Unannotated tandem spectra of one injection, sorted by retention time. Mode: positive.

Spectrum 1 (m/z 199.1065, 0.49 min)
#mass  norm. int.
125.072  2
127.073  82
139.073  100
153.103  2
167.119  24
181.098  3
181.134  2
199.107  10

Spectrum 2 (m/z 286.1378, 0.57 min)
#mass  norm. int.
99.092  2
132.102  1
150.078  1
172.095  5
213.122  12
227.101  35
286.138  100

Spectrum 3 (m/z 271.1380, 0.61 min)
#mass  norm. int.
110.072  4
127.073  23
139.073  100
151.073  43
165.089  3
166.061  2
193.110  3
199.106  19
207.150  2
211.106  13
221.104  4

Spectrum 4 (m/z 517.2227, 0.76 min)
#mass  norm. int.
203.080  22
267.078  100
273.133  23

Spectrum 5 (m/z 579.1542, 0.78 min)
#mass  norm. int.
203.080  13
225.062  9
267.078  100
289.060  35
301.054  3
533.192  3

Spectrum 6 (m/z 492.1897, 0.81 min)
#mass  norm. int.
203.080  22
248.102  20
267.078  100

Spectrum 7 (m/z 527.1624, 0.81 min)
#mass  norm. int.
137.046  52
181.098  2
203.080  20
219.075  39
255.065  5
267.078  100
283.046  6
283.074  41
283.123  2
301.054  52
319.064  17
437.118  2
481.144  15

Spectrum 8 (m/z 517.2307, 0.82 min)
#mass  norm. int.
113.035  9
203.080  24
267.078  100
273.133  21

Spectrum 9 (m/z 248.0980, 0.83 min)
#mass  norm. int.
125.072  3
126.075  4
181.098  12
182.101  100
183.104  3
184.106  11
248.098  7

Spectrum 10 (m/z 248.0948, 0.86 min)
#mass  norm. int.
125.072  3
126.075  4
181.098  12
182.101  100
183.103  3
184.106  11
248.095  5

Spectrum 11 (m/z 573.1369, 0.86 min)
#mass  norm. int.
255.066  10
273.077  2
283.043  10
301.054  100
319.065  33
463.133  8
527.133  88

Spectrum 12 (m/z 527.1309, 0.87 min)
#mass  norm. int.
137.046  100
181.098  4
237.055  4
255.066  13
264.070  3
273.077  3
283.044  10
301.054  82
319.064  23
463.134  7
527.132  41

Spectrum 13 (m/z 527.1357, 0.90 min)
#mass  norm. int.
137.046  28
219.075  4
237.055  4
255.066  16
273.077  3
283.045  13
301.054  100
319.064  29
463.134  7
527.132  50

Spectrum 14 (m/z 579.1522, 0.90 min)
#mass  norm. int.
203.080  14
225.062  5
267.078  100
289.060  25

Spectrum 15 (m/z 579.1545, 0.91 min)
#mass  norm. int.
203.080  13
225.062  5
267.078  100
289.060  26

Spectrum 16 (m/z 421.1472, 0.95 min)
#mass  norm. int.
84.961  48
102.971  6
160.076  7
177.064  43
177.103  5
203.080  24
225.056  2
243.066  8
253.050  7
261.077  4
267.078  100
271.061  84
289.072  27

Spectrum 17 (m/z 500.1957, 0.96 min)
#mass  norm. int.
195.054  12
203.080  4
256.107  100
267.078  13

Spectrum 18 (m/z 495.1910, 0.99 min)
#mass  norm. int.
203.080  12
251.101  100
267.078  49

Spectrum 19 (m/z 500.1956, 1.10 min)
#mass  norm. int.
195.054  10
203.082  4
256.107  100
267.078  14

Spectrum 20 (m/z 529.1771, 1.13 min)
#mass  norm. int.
203.080  4
205.096  14
267.079  10
268.083  2
269.094  100
283.073  11
285.079  4
301.053  3

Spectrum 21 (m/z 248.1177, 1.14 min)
#mass  norm. int.
113.072  3
127.087  3
128.091  4
155.118  3
156.122  9
173.069  2
182.102  11
183.114  20
184.117  100
205.095  6
231.052  4
248.114  5

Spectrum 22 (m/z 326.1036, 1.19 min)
#mass  norm. int.
83.977  4
84.961  5
139.123  3
167.118  4
195.114  4
202.076  3
208.097  4
216.055  4
227.071  6
245.082  47
257.082  27
263.092  30
273.077  19
275.092  100
285.077  34
291.087  8
293.103  18
303.087  68

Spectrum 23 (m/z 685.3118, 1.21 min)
#mass  norm. int.
245.082  20
257.082  23
263.092  11
273.077  13
275.092  69
285.077  43
291.089  6
293.103  15
303.087  100
321.098  5
397.177  9
409.178  16
415.187  5
421.177  10
427.189  19
439.188  47
457.198  19
485.194  10

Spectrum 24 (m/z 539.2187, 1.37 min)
#mass  norm. int.
266.081  8
284.093  91
302.103  62
493.210  100

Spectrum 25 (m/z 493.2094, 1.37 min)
#mass  norm. int.
250.117  6
266.081  13
266.112  7
266.186  3
284.093  100
302.103  63
307.108  2
493.210  61

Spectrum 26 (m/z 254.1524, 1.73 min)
#mass  norm. int.
84.080  6
105.069  20
112.075  5
125.072  14
134.097  3
135.092  2
181.134  5
209.129  100
213.064  3
218.117  3
222.161  3
226.156  52
236.129  47
254.152  32

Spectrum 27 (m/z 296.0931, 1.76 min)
#mass  norm. int.
84.961  71
102.971  11
120.982  3
153.103  2
164.094  100
227.071  10
245.082  24
255.065  3
263.092  16
273.077  56
291.087  33

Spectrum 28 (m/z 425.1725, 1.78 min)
#mass  norm. int.
84.961  59
102.971  9
120.982  3
227.071  11
245.082  31
255.067  4
263.092  20
273.077  100
284.093  3
291.087  65
302.103  2
379.167  2
397.178  2

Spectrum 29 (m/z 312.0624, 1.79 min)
#mass  norm. int.
86.098  5
132.103  7
146.119  4
156.971  4
165.089  6
186.981  11
188.997  9
204.991  15
227.049  28
243.044  32
245.059  68
261.055  19
266.084  4
271.039  21
280.071  8
284.093  40
289.049  100
302.104  31

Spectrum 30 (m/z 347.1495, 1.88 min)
#mass  norm. int.
83.977  6
139.085  64
161.049  6
170.049  10
188.060  54
196.095  14
206.071  100
206.103  3
215.071  7
216.055  74
224.081  10
233.082  10
234.066  99
252.076  3
267.133  7
301.144  12
315.107  14
319.155  5

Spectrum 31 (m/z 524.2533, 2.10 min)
#mass  norm. int.
197.129  2
219.111  16
249.159  3
263.140  3
264.133  26
283.110  100

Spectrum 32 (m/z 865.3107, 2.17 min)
#mass  norm. int.
299.070  4
317.082  51
335.093  35
345.077  100
363.088  40
559.189  8

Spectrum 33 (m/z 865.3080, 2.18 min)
#mass  norm. int.
299.072  6
317.082  55
335.093  40
345.077  100
363.088  41
386.102  2
559.189  12

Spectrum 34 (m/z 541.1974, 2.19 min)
#mass  norm. int.
213.064  3
299.070  7
317.082  93
335.093  64
345.077  100
363.088  43
386.102  2

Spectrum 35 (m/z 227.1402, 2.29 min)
#mass  norm. int.
86.061  12
86.097  100
98.061  3
100.040  2
105.071  5
114.056  18
114.092  13
125.072  6
149.108  4
151.073  3
154.123  6
163.124  3
165.089  3
168.103  3
181.134  13
185.129  8
191.119  5
209.129  10

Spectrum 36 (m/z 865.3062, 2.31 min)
#mass  norm. int.
299.071  6
317.082  92
335.093  55
345.077  100
363.088  41
386.104  3
559.190  16

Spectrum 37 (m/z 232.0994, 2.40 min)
#mass  norm. int.
116.108  3
120.045  3
123.081  4
125.072  11
126.075  16
153.079  5
153.103  3
154.107  10
173.108  5
181.098  12
182.102  100
183.104  3
184.106  12
187.087  4
214.086  2
214.104  5
217.074  4
232.101  37

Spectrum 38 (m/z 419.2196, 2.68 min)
#mass  norm. int.
91.055  3
119.050  4
121.066  3
147.057  2
151.076  100
157.098  4
168.103  16
180.102  4
193.087  3
210.113  62
221.127  4
240.135  3
243.114  3
253.097  7
257.102  4
271.109  9
272.118  5

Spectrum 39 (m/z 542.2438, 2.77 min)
#mass  norm. int.
136.076  2
196.062  71
259.052  20
259.107  4
277.156  3
306.180  100
333.111  3
351.125  3
496.178  3

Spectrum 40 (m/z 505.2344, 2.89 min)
#mass  norm. int.
84.961  30
102.971  3
267.102  6
285.113  27
295.097  9
303.124  15
313.108  100
331.119  35
336.124  3

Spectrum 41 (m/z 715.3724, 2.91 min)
#mass  norm. int.
84.961  15
267.102  4
285.113  15
295.097  10
303.124  9
313.108  100
331.119  36
336.124  3
477.240  2
505.235  14
523.246  2

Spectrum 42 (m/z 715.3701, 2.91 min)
#mass  norm. int.
84.961  15
267.102  3
285.113  15
295.097  9
303.124  9
313.108  100
331.119  36
336.124  3
505.235  14
523.245  3

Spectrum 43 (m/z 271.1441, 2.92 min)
#mass  norm. int.
86.097  11
165.089  17
165.139  5
183.150  9
195.100  5
199.124  14
211.145  72
216.041  5
223.113  6
230.117  5
235.106  16
239.124  14
241.123  4
248.129  100
253.097  7
255.103  4
257.135  13
267.103  5

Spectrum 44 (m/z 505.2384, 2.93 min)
#mass  norm. int.
84.961  32
102.971  4
267.102  5
285.113  21
295.097  10
303.124  12
313.108  100
331.119  34
336.124  3

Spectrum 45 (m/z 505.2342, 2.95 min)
#mass  norm. int.
84.961  29
102.971  3
267.103  4
285.113  19
295.097  10
303.124  10
313.108  100
331.119  33
336.124  4

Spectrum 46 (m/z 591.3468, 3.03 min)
#mass  norm. int.
115.155  2
132.165  2
226.099  4
231.868  2
251.234  2
257.091  3
279.119  3
333.114  10
351.125  8
361.110  6
379.120  4
491.336  11
536.528  2
536.935  2
573.337  3
591.350  100

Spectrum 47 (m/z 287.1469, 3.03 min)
#mass  norm. int.
84.082  4
105.071  3
151.074  20
163.073  100
165.089  7
172.087  3
174.055  3
177.089  4
181.084  21
195.100  10
223.086  4
225.110  11
243.089  10
244.108  4
246.074  4
269.092  3
269.131  6
287.144  34

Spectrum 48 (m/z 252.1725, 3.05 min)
#mass  norm. int.
86.097  76
98.061  23
183.149  2
211.144  100

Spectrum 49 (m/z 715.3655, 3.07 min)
#mass  norm. int.
84.961  17
267.102  3
285.113  15
295.097  10
303.124  8
313.108  100
331.119  33
336.124  3
505.235  13

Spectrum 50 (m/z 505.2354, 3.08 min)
#mass  norm. int.
84.961  32
102.971  3
267.102  4
285.113  26
295.097  10
303.124  14
313.108  100
331.119  33
336.124  3

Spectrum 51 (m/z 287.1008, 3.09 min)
#mass  norm. int.
151.073  3
163.073  64
172.074  3
177.089  12
181.084  3
195.100  3
207.100  6
225.110  8
243.111  100
269.131  3
287.101  44

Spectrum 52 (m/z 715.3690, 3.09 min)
#mass  norm. int.
84.961  15
267.102  3
285.113  14
295.097  9
303.124  9
313.108  100
331.119  36
336.124  3
505.235  14
523.245  2

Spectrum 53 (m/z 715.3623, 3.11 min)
#mass  norm. int.
84.961  15
285.113  13
295.097  9
303.124  9
313.108  100
331.119  36
336.125  3
477.239  2
505.235  15
523.245  3

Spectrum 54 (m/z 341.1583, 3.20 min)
#mass  norm. int.
86.097  3
144.045  4
158.118  3
187.071  4
197.079  4
215.119  2
217.082  83
249.108  100
253.142  4
279.119  95
293.134  18
323.142  4
341.156  29

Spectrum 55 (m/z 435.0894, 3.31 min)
#mass  norm. int.
84.961  5
188.039  4
204.034  2
206.050  7
214.018  4
220.029  5
232.029  35
250.040  100
260.024  53
268.050  14
273.056  3
278.035  67
296.044  2
301.051  3
389.082  10
407.093  5

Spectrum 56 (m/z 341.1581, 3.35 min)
#mass  norm. int.
100.077  3
130.066  3
130.123  3
140.144  4
147.056  6
149.108  4
155.069  3
187.072  4
195.114  3
217.082  87
227.046  6
249.108  100
279.119  98
293.135  17
296.105  4
323.114  7
323.148  3
341.155  20

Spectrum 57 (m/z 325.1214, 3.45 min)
#mass  norm. int.
78.968  5
106.999  38
118.033  15
124.026  15
142.087  3
145.044  6
147.059  45
151.087  4
157.044  8
173.039  3
178.036  9
184.098  3
195.063  100
205.047  2
212.149  2
307.116  37
307.154  3
325.117  72

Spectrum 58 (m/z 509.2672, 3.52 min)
#mass  norm. int.
84.961  36
102.971  4
115.087  3
132.045  3
147.056  3
175.087  2
181.098  16
235.119  2
269.118  15
287.129  35
297.113  10
305.139  27
315.124  100
327.148  10
333.135  59
338.139  4
481.266  3

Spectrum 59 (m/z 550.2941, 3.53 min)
#mass  norm. int.
84.961  27
102.971  3
269.118  11
287.129  27
297.112  8
305.139  21
315.124  100
333.135  70
334.116  2
338.141  4
356.151  2
481.273  2
509.267  5
527.277  3

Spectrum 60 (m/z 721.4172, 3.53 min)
#mass  norm. int.
84.961  15
102.971  2
269.117  8
287.130  20
297.114  6
305.140  18
315.124  100
333.135  68
356.153  2
479.364  2
481.271  3
499.283  2
509.266  14
527.278  7

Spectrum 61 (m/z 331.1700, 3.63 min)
#mass  norm. int.
93.071  2
97.077  2
121.066  25
163.073  100
177.089  56
207.100  29
211.145  46
225.110  6
239.126  8
255.122  2
269.137  2
299.123  3

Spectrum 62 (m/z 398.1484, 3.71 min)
#mass  norm. int.
132.102  4
137.069  3
155.035  17
159.053  3
170.022  100
182.050  42
231.070  3
248.097  8
251.116  76
253.039  4
253.096  38
266.108  72
291.097  2
398.152  47

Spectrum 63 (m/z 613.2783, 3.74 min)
#mass  norm. int.
205.082  23
217.082  16
249.108  77
261.108  75
293.134  42
399.174  30
411.174  30
431.200  100
443.200  49
461.212  17
463.227  70
473.212  14
475.226  39
487.226  16
493.237  36
505.236  27
523.246  13
535.250  13

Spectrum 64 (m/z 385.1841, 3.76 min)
#mass  norm. int.
132.045  25
134.061  13
147.056  26
161.072  68
203.082  60
217.134  100
221.129  6
226.098  5
229.098  4
261.108  61
263.124  10
293.134  25
323.145  38
337.161  69
355.171  5
357.230  5
367.178  12
385.185  16

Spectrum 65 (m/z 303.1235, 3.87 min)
#mass  norm. int.
144.045  21
285.106  10
286.098  100
303.125  21

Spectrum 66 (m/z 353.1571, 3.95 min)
#mass  norm. int.
123.042  7
130.066  3
152.057  3
179.105  5
181.084  14
221.116  7
223.096  5
235.131  5
245.076  3
261.108  39
277.103  3
293.135  8
293.173  3
295.153  6
317.094  4
321.129  94
335.219  5
353.156  100

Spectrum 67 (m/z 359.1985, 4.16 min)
#mass  norm. int.
103.055  2
177.089  100
207.100  32
211.145  10
229.031  5
245.129  3
249.103  4
253.141  3
283.152  3
359.198  93

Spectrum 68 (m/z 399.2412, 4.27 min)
#mass  norm. int.
132.045  9
134.061  11
147.056  16
161.072  28
217.134  100
253.192  3
337.160  43
371.245  7
399.240  8

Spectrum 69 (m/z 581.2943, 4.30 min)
#mass  norm. int.
132.103  6
165.089  11
195.099  7
217.081  13
249.108  66
261.108  30
263.122  7
279.113  5
281.134  13
293.134  100
294.205  13
325.160  14
325.197  4
337.160  32
466.780  4
487.228  13
519.253  88
551.280  97

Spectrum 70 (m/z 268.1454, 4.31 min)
#mass  norm. int.
84.082  4
86.097  4
123.092  87
135.092  17
136.100  16
146.061  14
209.108  5
223.096  2
227.176  4
240.151  3
250.134  4
268.144  100

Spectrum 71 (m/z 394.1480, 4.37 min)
#mass  norm. int.
130.066  9
163.073  7
177.089  6
178.093  4
180.012  6
207.100  5
208.103  7
213.070  8
246.133  4
251.152  5
279.125  35
289.110  5
303.125  18
317.105  13
331.120  60
348.146  4
359.115  15
376.142  100

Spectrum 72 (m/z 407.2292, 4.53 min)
#mass  norm. int.
116.071  4
163.073  68
177.089  100
193.061  4
207.100  80
209.115  4
223.095  4
239.126  25
253.141  11
269.137  20
283.152  25
285.168  3
301.163  5
308.131  3
315.178  3
328.140  3

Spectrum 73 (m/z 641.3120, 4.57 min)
#mass  norm. int.
185.056  6
205.081  3
217.082  17
247.092  7
249.108  39
261.108  34
279.119  3
281.134  4
293.134  35
325.161  71
337.161  100
487.227  12
519.253  35
531.252  5
549.264  6
551.280  28
563.279  91
581.289  8

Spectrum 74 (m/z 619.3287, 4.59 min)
#mass  norm. int.
163.073  47
165.089  10
177.089  98
195.100  16
207.100  100
209.115  5
223.130  5
225.110  20
237.110  4
239.126  25
253.141  11
255.121  6
257.137  4
269.137  18
283.152  58
301.163  18
315.179  5
475.230  4

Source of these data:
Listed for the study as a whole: Epicoccum, Bacillus
MS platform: Q Exactive
Preparation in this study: Crude extracts of 1 L cultures grown for 1 week; analysed on a Q Exactive mass spectrometer.
Sample: material: crude extract of culture; time: 1 week
Study: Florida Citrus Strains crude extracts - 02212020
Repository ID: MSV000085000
